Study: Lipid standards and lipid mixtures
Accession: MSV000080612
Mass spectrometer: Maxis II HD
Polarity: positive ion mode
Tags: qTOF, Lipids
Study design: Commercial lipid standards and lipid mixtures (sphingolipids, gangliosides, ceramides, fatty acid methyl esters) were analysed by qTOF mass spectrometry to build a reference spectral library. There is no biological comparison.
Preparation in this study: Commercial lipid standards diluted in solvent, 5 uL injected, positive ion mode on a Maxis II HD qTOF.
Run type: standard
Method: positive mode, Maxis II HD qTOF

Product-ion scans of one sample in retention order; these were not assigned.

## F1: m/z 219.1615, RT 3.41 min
M/Z INTENSITY
184.0731 100
124.9993 44
98.9834 25
86.0949 20
104.1064 6
185.0766 5
105.0438 3
116.9945 3
143.0104 2

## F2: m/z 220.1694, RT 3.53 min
M/Z INTENSITY
184.0734 100
124.9989 43
98.9837 25
86.0953 16
185.0769 4
143.0092 3
166.0648 3
104.1048 2

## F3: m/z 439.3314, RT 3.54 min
M/Z INTENSITY
184.0732 100
124.9992 21
86.0954 13
185.0769 5
439.3302 5
104.1064 2

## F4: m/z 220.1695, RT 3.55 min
M/Z INTENSITY
184.0736 100
124.9993 38
98.9833 28
86.0951 20
185.0771 5
104.1062 4
87.0979 3

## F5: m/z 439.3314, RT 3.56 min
M/Z INTENSITY
184.0733 100
124.9995 24
86.0953 13
185.0764 5
439.3310 4
104.1063 3

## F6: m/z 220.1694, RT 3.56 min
M/Z INTENSITY
184.0733 100
124.9988 54
98.9834 31
86.0951 27
104.1058 4
143.0105 3
185.0783 2
116.9934 2

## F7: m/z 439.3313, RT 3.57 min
M/Z INTENSITY
184.0736 100
124.9993 21
86.0953 13
185.0761 5
439.3300 4
104.1062 3

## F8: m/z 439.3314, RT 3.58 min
M/Z INTENSITY
184.0732 100
124.9992 24
86.0952 14
185.0754 5
104.1062 3
439.3297 3

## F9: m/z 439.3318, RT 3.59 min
M/Z INTENSITY
184.0733 100
124.9993 22
86.0948 17
185.0762 5
104.1080 4
439.3335 3
143.0086 2

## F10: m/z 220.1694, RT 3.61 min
M/Z INTENSITY
184.0742 100
124.9983 67
98.9830 55
86.0959 23
185.0723 14
116.9919 11
143.0086 5
84.0799 3

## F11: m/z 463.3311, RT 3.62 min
M/Z INTENSITY
184.0734 100
124.9989 16
86.0948 14
463.3332 5
185.0770 3

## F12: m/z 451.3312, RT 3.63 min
M/Z INTENSITY
184.0736 100
124.9996 18
86.0956 10
451.3299 6
185.0768 5
433.3152 3

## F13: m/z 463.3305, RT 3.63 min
M/Z INTENSITY
184.0732 100
124.9990 18
86.0948 11
185.0771 6
463.3319 4
143.0088 3
98.9846 2

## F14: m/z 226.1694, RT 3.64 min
M/Z INTENSITY
184.0736 100
124.9994 45
86.0949 22
98.9832 21
185.0763 6
104.1068 6
91.0534 3
82.0646 3
143.0096 3
116.9961 2
80.0477 2

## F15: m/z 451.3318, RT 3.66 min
M/Z INTENSITY
184.0734 100
124.9995 21
86.0954 11
185.0766 5
451.3311 4

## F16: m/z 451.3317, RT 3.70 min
M/Z INTENSITY
184.0734 100
124.9993 21
86.0952 12
185.0768 5
451.3294 4
104.1058 2

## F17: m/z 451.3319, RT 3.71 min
M/Z INTENSITY
184.0736 100
124.9990 23
86.0954 15
185.0774 7
451.3263 4
98.9830 3
104.1060 2

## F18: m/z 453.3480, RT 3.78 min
M/Z INTENSITY
184.0733 100
124.9995 17
86.0951 13
185.0776 6
453.3474 4

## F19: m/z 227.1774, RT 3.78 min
M/Z INTENSITY
184.0741 100
124.9991 38
98.9834 27
86.0946 19
185.0756 8
113.0537 3
143.0041 2

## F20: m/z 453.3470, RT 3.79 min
M/Z INTENSITY
184.0732 100
124.9995 20
86.0953 12
453.3473 5
185.0765 3

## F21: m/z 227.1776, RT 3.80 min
M/Z INTENSITY
184.0739 100
124.9991 49
86.0956 28
98.9836 27
166.0625 3
185.0764 3

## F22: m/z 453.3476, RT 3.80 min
M/Z INTENSITY
184.0737 100
124.9985 20
86.0956 14
185.0771 5
453.3479 5
104.1063 2

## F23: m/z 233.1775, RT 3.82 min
M/Z INTENSITY
184.0737 100
124.9998 34
98.9834 20
86.0955 14
185.0759 6
104.1064 4
166.0624 2

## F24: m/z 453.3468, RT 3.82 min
M/Z INTENSITY
184.0731 100
124.9995 31
86.0952 13
185.0766 6
453.3467 5
98.9819 3

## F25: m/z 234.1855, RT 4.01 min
M/Z INTENSITY
184.0731 100
124.9989 34
98.9836 30
86.0950 19
104.1081 5
185.0778 4
116.9959 3

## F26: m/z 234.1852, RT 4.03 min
M/Z INTENSITY
184.0733 100
124.9995 37
98.9837 24
86.0946 19
185.0764 6

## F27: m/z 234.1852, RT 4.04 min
M/Z INTENSITY
184.0735 100
124.9993 35
98.9835 21
86.0949 17
185.0797 5
104.1068 3
116.9934 2

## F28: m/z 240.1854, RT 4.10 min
M/Z INTENSITY
184.0730 100
124.9995 38
98.9835 22
86.0948 20
185.0761 7
104.1070 5
116.9953 2
166.0632 2

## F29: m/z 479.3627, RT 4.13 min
M/Z INTENSITY
184.0732 100
124.9990 18
86.0957 10
479.3640 5
185.0768 4
104.1058 2

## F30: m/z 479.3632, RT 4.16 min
M/Z INTENSITY
184.0731 100
124.9989 17
86.0954 12
479.3665 5
185.0791 2

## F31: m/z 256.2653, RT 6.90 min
M/Z INTENSITY
256.2637 100
98.0930 14
234.7535 3

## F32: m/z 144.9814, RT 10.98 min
M/Z INTENSITY
121.9670 100
131.9613 31
